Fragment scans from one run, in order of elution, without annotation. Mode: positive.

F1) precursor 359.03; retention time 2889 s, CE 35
Large, > 40 % at m/z 341.03.
Medium, 10–40 % at m/z 269.00,269.96,339.99.
Small, ≤ 10 % at m/z 244.03,245.06,247.16,265.09,268.03,270.93,287.08,295.09,298.96,300.04,303.20,313.25,314.29,315.00,317.13,318.08,319.01,322.53,323.17,326.96,341.68,342.29,343.03,358.91.

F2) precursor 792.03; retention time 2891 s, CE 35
Large, > 40 % at m/z 678.41,692.39,735.72,741.64,773.48,774.25.
Medium, 10–40 % at m/z 635.34,662.77,679.58,721.27,724.21,731.51,733.13,739.44,747.90,755.67,761.88,769.68,775.55.

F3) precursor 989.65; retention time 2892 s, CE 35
Large, > 40 % at m/z 901.51,953.08,961.24,975.44.
Medium, 10–40 % at m/z 723.56,925.89,932.82,942.45,943.59,949.45,953.91,956.30,957.31,958.80,961.85,963.90,970.02,971.44.

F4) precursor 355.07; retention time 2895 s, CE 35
Large, > 40 % at m/z 266.99.
Medium, 10–40 % at m/z 285.06.
Small, ≤ 10 % at m/z 269.03,284.42,296.09,314.04,336.44,337.12,339.17.

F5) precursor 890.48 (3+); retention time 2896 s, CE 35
Large, > 40 % at m/z 804.57,857.60,1198.13,1262.47.
Medium, 10–40 % at m/z 388.26,747.38,805.51,848.75,858.31,868.86,871.73,872.71,877.23,917.71,924.82,933.97,1035.91,1133.54,1141.70,1189.65,1198.80,1253.57.
Small, ≤ 10 % at m/z 841.78,867.95,878.70,959.61,988.59,1084.93.

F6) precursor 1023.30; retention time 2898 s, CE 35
Large, > 40 % at m/z 968.93,986.83.
Medium, 10–40 % at m/z 782.19,885.85,969.92,979.74,996.31,1001.09,1005.32,1006.54,1009.43.

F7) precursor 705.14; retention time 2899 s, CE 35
Large, > 40 % at m/z 642.84,646.01,653.92,678.98,686.44,687.05,695.60.
Medium, 10–40 % at m/z 523.69,590.10,590.86,635.60,644.03,658.72,660.08,662.08,667.07,668.29,669.20,673.03,683.26,685.18,692.87.

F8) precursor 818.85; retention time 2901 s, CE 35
Large, > 40 % at m/z 769.63.
Medium, 10–40 % at m/z 587.15,782.97,783.74,800.70.
Small, ≤ 10 % at m/z 645.83,678.50,764.75,767.35,771.61,780.46,781.72,787.35,804.35,806.04.

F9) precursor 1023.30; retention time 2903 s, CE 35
Large, > 40 % at m/z 781.93,857.81,915.85,926.16,939.03,968.66,969.46,979.65,1001.13,1004.92,1008.11.
Medium, 10–40 % at m/z 619.64,782.60,940.01,946.34,996.93.

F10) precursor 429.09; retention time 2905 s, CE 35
Large, > 40 % at m/z 341.06.
Medium, 10–40 % at m/z 411.09.
Small, ≤ 10 % at m/z 208.87,318.98,335.16,358.03,358.77,369.12,369.97,383.14,387.14,393.22,410.30.

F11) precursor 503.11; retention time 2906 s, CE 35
Large, > 40 % at m/z 281.14,485.13.
Medium, 10–40 % at m/z 340.99,415.05,484.17.
Small, ≤ 10 % at m/z 221.20,265.21,298.03,298.82,366.98,388.72,408.24,409.14,418.48,443.29,444.13,445.09,457.06,458.04,458.91,460.94,461.90,465.73,466.91,482.36,483.32,493.47,502.85.

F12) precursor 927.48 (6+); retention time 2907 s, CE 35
Large, > 40 % at m/z 880.29,888.78,909.09.
Medium, 10–40 % at m/z 721.82,769.36,791.00,798.85,823.80,839.70,867.53,881.06,890.40,896.52,903.63,906.86,908.42,909.74,963.88,968.26,980.55,1007.24,1025.08,1032.94,1046.48,1110.79,1143.84,1179.72,1182.11.

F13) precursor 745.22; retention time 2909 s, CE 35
Large, > 40 % at m/z 587.22,684.33,685.74,687.34,728.57.
Medium, 10–40 % at m/z 572.86,608.16,629.18,632.83,635.40,641.13,653.35,678.68,686.45,688.01,689.08,690.04,697.86,699.38,700.95,702.05,710.94,718.11,725.34,727.25,729.25,730.30,737.20.

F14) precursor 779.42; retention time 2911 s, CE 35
Large, > 40 % at m/z 683.09,726.84.
Medium, 10–40 % at m/z 602.84,665.08,679.00,725.10,737.31,742.85,759.02,761.05,761.75,762.49.
Small, ≤ 10 % at m/z 706.30.

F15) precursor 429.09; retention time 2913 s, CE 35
Large, > 40 % at m/z 341.04.
Medium, 10–40 % at m/z 411.10.
Small, ≤ 10 % at m/z 208.99,315.19,318.93,335.12,357.02,357.76,358.63,365.31,383.14,387.77,392.93,410.35,429.05.

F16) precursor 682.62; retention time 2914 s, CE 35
Large, > 40 % at m/z 586.75,623.02,635.73,646.16,664.09,665.05.
Medium, 10–40 % at m/z 567.99,568.88,571.96,587.68,589.06,596.30,602.79,619.16,623.68,627.05,636.90,637.96,656.95,659.93,672.53.

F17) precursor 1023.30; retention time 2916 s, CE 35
Large, > 40 % at m/z 782.04,857.89,922.99,938.79,964.03,964.80,968.62,979.63,990.39,991.24,1000.98,1005.49,1008.54.
Medium, 10–40 % at m/z 969.42,1001.64.

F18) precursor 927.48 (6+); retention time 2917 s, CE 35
Large, > 40 % at m/z 898.73,899.89,907.26,908.95,1001.35,1046.96,1200.75,1201.54.
Medium, 10–40 % at m/z 714.85,780.10,782.14,796.21,827.90,828.84,864.27,867.81,878.95,880.59,897.13,904.28,964.28,967.44,968.62,1025.88,1129.59,1138.53,1179.60,1196.91.

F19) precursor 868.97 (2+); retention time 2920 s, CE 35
Large, > 40 % at m/z 702.56.
Medium, 10–40 % at m/z 738.06,851.10,910.67,1306.80.
Small, ≤ 10 % at m/z 303.28,416.38,657.42,693.57,710.47,728.85,768.54,809.31,827.63,839.59,846.11,860.06,898.52,969.53,1009.72,1080.84,1303.64,1321.65,1403.81,1416.75,1434.93,1572.76,1590.80.

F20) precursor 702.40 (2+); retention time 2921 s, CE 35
Large, > 40 % at m/z 645.17,693.56,910.64.
Medium, 10–40 % at m/z 324.20,395.20,416.30,466.34,494.29,565.51,636.25,653.98,654.63,679.49,684.79,694.20,768.61,839.65,911.66,1009.65,1080.72,1081.69,1101.61,1158.73,1209.78,1210.90,1257.68,1306.92,1307.94.

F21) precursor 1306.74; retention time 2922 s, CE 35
Large, > 40 % at m/z 1289.00.
Medium, 10–40 % at m/z 768.53,817.54,839.66,845.44,873.52,910.73,986.57,1004.62,1015.65,1043.68,1061.47,1080.63,1132.61,1142.81,1160.59,1270.94,1288.30.
Small, ≤ 10 % at m/z 495.34,619.30,746.63,891.59,930.70,940.56,958.43,1009.65,1025.61,1114.86.

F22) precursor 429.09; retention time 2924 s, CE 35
Large, > 40 % at m/z 341.03.
Small, ≤ 10 % at m/z 209.09,318.85,334.99,341.98,357.36,358.22,358.85,369.06,385.25,387.88,393.02,409.20,410.37,411.15.

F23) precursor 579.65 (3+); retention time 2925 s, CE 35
Large, > 40 % at m/z 560.89,564.45,729.00.
Medium, 10–40 % at m/z 263.11,447.00,449.74,465.04,486.08,519.89,532.96,542.55,558.55,559.82,562.01,565.29,567.79,570.30,693.46,702.61,728.37,737.72,827.46.
Small, ≤ 10 % at m/z 414.34,485.05,531.90,543.33,723.42,738.64.

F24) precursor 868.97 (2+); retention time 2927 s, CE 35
Large, > 40 % at m/z 702.51.
Medium, 10–40 % at m/z 737.98,851.06,910.62,1306.75.
Small, ≤ 10 % at m/z 416.33,693.60,710.35,728.36,729.03,753.07,768.62,809.38,827.44,839.55,846.04,860.09,898.47,969.51,1009.67,1080.71,1303.63,1321.78,1403.83,1416.71,1434.74,1572.99,1590.99.

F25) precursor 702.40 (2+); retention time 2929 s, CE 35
Large, > 40 % at m/z 654.17,693.68,910.55.
Medium, 10–40 % at m/z 395.30,494.27,636.36,645.18,684.22,839.67,911.63,1009.66,1080.77,1081.76,1257.81,1306.86.
Small, ≤ 10 % at m/z 298.22,303.27,416.31,565.38,606.40,679.47,684.85,840.66,892.64,1010.77,1209.51,1239.89,1307.74.

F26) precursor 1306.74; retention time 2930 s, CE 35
Large, > 40 % at m/z 1288.75.
Medium, 10–40 % at m/z 768.69,873.67,1043.55,1080.89,1143.04,1160.70.
Small, ≤ 10 % at m/z 450.45,495.44,607.50,718.21,750.71,816.68,817.48,839.65,859.39,891.25,902.29,910.77,958.39,986.71,1015.52,1061.63,1115.17,1142.35,1266.47,1270.68,1278.61.

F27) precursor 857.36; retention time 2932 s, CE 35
Large, > 40 % at m/z 817.59.
Medium, 10–40 % at m/z 682.93,683.64,690.26,724.98,743.15,804.72,815.69,823.50,831.58,834.13,838.11,838.96,839.71,843.79.
Small, ≤ 10 % at m/z 811.57,821.13.

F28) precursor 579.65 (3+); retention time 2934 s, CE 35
Large, > 40 % at m/z 562.03,564.46.
Medium, 10–40 % at m/z 449.55,466.17,486.03,493.22,520.88,522.30,533.99,555.12,560.04,561.24,563.07,567.76,693.88,728.82,773.28,796.02.
Small, ≤ 10 % at m/z 334.01,414.97,443.94,482.73,487.02,538.78,544.14,551.17,718.44,738.55.

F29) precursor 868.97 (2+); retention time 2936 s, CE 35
Large, > 40 % at m/z 702.66.
Medium, 10–40 % at m/z 860.29.
Small, ≤ 10 % at m/z 416.32,693.48,728.82,729.53,737.92,738.57,768.62,827.44,839.61,846.39,851.13,851.79,910.59,911.67,969.51,1009.68,1010.70,1080.76,1306.81,1307.89,1403.88,1404.96,1416.97,1434.78,1572.89,1590.73.

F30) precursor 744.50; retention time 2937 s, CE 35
Large, > 40 % at m/z 684.16.
Medium, 10–40 % at m/z 586.69,587.29,678.78,725.76.
Small, ≤ 10 % at m/z 572.26,630.19,646.21,684.97,685.75,694.75,696.62,698.71,704.16,708.22,726.41.

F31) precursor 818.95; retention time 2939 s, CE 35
Large, > 40 % at m/z 769.51.
Medium, 10–40 % at m/z 587.07,770.28,775.01,782.36,783.28,800.50.
Small, ≤ 10 % at m/z 572.20,678.94,704.65,731.46,757.14,767.80,781.22,784.00,801.29.

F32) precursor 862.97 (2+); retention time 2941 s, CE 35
Large, > 40 % at m/z 696.41,697.07.
Medium, 10–40 % at m/z 732.23,824.84,827.28,830.51,844.92,898.65,942.52.
Small, ≤ 10 % at m/z 657.52,731.23,758.55,803.33,814.35,818.07,820.87,821.68,826.01,828.40,845.97,919.88,931.38,932.81,939.04,940.53,995.06,1067.83,1294.92.

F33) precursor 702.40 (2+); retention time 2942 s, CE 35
Large, > 40 % at m/z 693.75,910.54.
Medium, 10–40 % at m/z 494.44,587.08,588.24,643.07,645.05,653.75,654.50,665.84,679.42,684.01,685.00,839.68,911.70,1080.87,1307.07.
Small, ≤ 10 % at m/z 466.40,636.82,645.72,657.19,682.03,798.18,943.43,1009.83,1010.70,1209.75,1307.99.

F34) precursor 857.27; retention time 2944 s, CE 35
Large, > 40 % at m/z 683.31,817.56.
Medium, 10–40 % at m/z 635.52,762.02,804.31,811.06,818.60,820.85,831.18,833.40,838.48,839.33.

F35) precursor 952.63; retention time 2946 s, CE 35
Large, > 40 % at m/z 852.00,913.85,933.24,934.29,938.47.
Medium, 10–40 % at m/z 848.79,896.23,905.17,910.60,911.69,915.44,921.46,925.05,929.51,937.34,941.15.

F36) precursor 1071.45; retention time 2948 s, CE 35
Large, > 40 % at m/z 1021.47,1039.85,1049.80,1053.45,1054.23.
Medium, 10–40 % at m/z 878.58,910.27,1001.30,1017.02,1017.82,1027.08,1033.72,1037.39,1039.12,1047.69.

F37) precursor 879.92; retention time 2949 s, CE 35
Large, > 40 % at m/z 840.41,841.11,856.83.
Medium, 10–40 % at m/z 633.79,653.82,692.34,713.63,723.83,740.42,749.00,765.58,775.57,808.37,811.93,820.07,823.06,833.31,834.62,837.78,839.06,846.19,850.27,851.44,853.18,861.34,862.42,867.04.

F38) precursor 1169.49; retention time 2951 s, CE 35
Large, > 40 % at m/z 857.82,964.01,968.74,1025.58,1078.17,1113.61,1147.10,1151.33,1152.91,1153.57.
Medium, 10–40 % at m/z 994.10,1001.09,1102.12,1104.28,1109.78,1110.49,1119.91,1121.52,1132.90,1137.13.

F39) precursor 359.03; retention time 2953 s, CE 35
Large, > 40 % at m/z 341.07.
Medium, 10–40 % at m/z 268.96,269.97,340.46.
Small, ≤ 10 % at m/z 182.98,245.04,264.99,267.94,271.05,286.12,287.05,288.09,289.07,299.01,300.08,312.31,315.02,317.10,318.00,323.05,327.06,330.69,331.41,338.34,339.16,342.13,343.19,359.06.

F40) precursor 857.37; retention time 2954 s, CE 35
Large, > 40 % at m/z 817.63.
Medium, 10–40 % at m/z 683.02,683.69,815.59,818.28,838.47,839.10.
Small, ≤ 10 % at m/z 602.98,678.56,710.20,743.01,771.68,812.14,824.34,829.72,831.81,840.02,844.64.

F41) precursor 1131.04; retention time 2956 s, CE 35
Large, > 40 % at m/z 1077.56,1088.26,1114.72.
Medium, 10–40 % at m/z 731.67,973.26,1000.88,1017.60,1018.67,1025.37,1038.12,1062.69,1098.66,1111.95,1113.99,1116.92.

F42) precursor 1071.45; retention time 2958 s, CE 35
Large, > 40 % at m/z 1021.18,1049.82,1054.26.
Medium, 10–40 % at m/z 982.90,985.13,1001.60,1017.28,1028.38,1036.23,1043.49,1044.91,1052.94,1055.16,1056.22.

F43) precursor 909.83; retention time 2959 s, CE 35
Large, > 40 % at m/z 782.08,879.39,895.54.
Medium, 10–40 % at m/z 718.30,775.06,812.73,834.67,837.27,858.03,871.43,875.03,880.26,882.98,891.58,892.56,894.41.

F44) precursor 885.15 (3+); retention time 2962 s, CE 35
Large, > 40 % at m/z 788.55,933.55,1133.89,1190.45,1254.50.
Medium, 10–40 % at m/z 388.36,600.57,731.54,747.55,789.64,841.53,859.79,867.04,868.07,868.75,901.58,915.89,924.91,925.62,934.26,953.64,962.31,1027.73,1059.72,1077.50,1160.78,1219.03,1246.06.

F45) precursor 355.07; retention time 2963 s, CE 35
Large, > 40 % at m/z 267.11.
Medium, 10–40 % at m/z 284.87.
Small, ≤ 10 % at m/z 269.10,336.45,337.11,339.18.

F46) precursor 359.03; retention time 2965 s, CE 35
Large, > 40 % at m/z 341.05.
Medium, 10–40 % at m/z 270.09,340.38.
Small, ≤ 10 % at m/z 243.00,261.24,265.17,268.12,269.13,271.09,273.14,287.26,299.01,299.75,300.60,301.53,313.16,314.55,315.23,317.22,317.99,320.93,323.00,327.16,331.27,339.06,341.97,342.86,358.72.

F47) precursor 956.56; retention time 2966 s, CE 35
Large, > 40 % at m/z 912.64.
Medium, 10–40 % at m/z 894.65.
Small, ≤ 10 % at m/z 554.15,667.44,723.97,766.41,800.12,841.72,874.66,876.70,884.59,889.61,892.84,899.07,903.42,920.25,921.11,927.48,933.10,934.25,934.89,936.79,938.26,939.13,942.84.

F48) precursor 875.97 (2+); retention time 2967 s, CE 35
Large, > 40 % at m/z 709.39,710.06,857.89.
Medium, 10–40 % at m/z 701.12,735.58,739.73,745.21,762.57,770.34,797.60,817.13,822.39,826.23,833.50,839.67,841.54,850.41,854.26,855.19,858.61,867.15,916.97,954.30,969.80,976.94,1320.81,1417.34,1449.00.

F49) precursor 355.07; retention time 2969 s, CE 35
Large, > 40 % at m/z 267.04.
Medium, 10–40 % at m/z 284.88.
Small, ≤ 10 % at m/z 268.99,295.88,336.24,337.05,339.08.

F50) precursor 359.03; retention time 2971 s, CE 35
Large, > 40 % at m/z 341.04.
Medium, 10–40 % at m/z 269.01,269.97,340.33.
Small, ≤ 10 % at m/z 265.05,267.13,268.22,270.95,279.04,283.96,285.38,287.90,289.20,297.22,298.99,300.05,302.99,312.92,315.25,317.40,318.12,322.87,327.01,328.74,330.27,338.81,342.04,359.14.

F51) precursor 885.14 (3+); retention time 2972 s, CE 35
Large, > 40 % at m/z 704.02,788.59,789.76,841.69,866.87,924.68,957.39,1190.30.
Medium, 10–40 % at m/z 686.59,718.39,731.63,753.67,771.15,808.46,825.92,853.63,856.83,864.77,867.86,868.65,933.92,939.35,966.52,972.19,1191.01,1210.19,1218.96,1254.55.

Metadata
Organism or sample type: Homo sapiens
Acquired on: Thermo LTQ XL
Study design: In-gel proteomic characterization of pooled exercise-induced sweat to deepen coverage of the sweat protein content. Pooled sweat was separated on two SDS-PAGE gels with different loading (peptide-based vs protein-based), and gel slices were analysed.
This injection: fraction: gel slice P; treatment: exercise on treadmill; material: sweat; method: gel loaded with 2ug_Protein; chromatography: Reversed phase; Easy-Spray PepMap 50µm x 150µm, 100Å, 2µm
Project: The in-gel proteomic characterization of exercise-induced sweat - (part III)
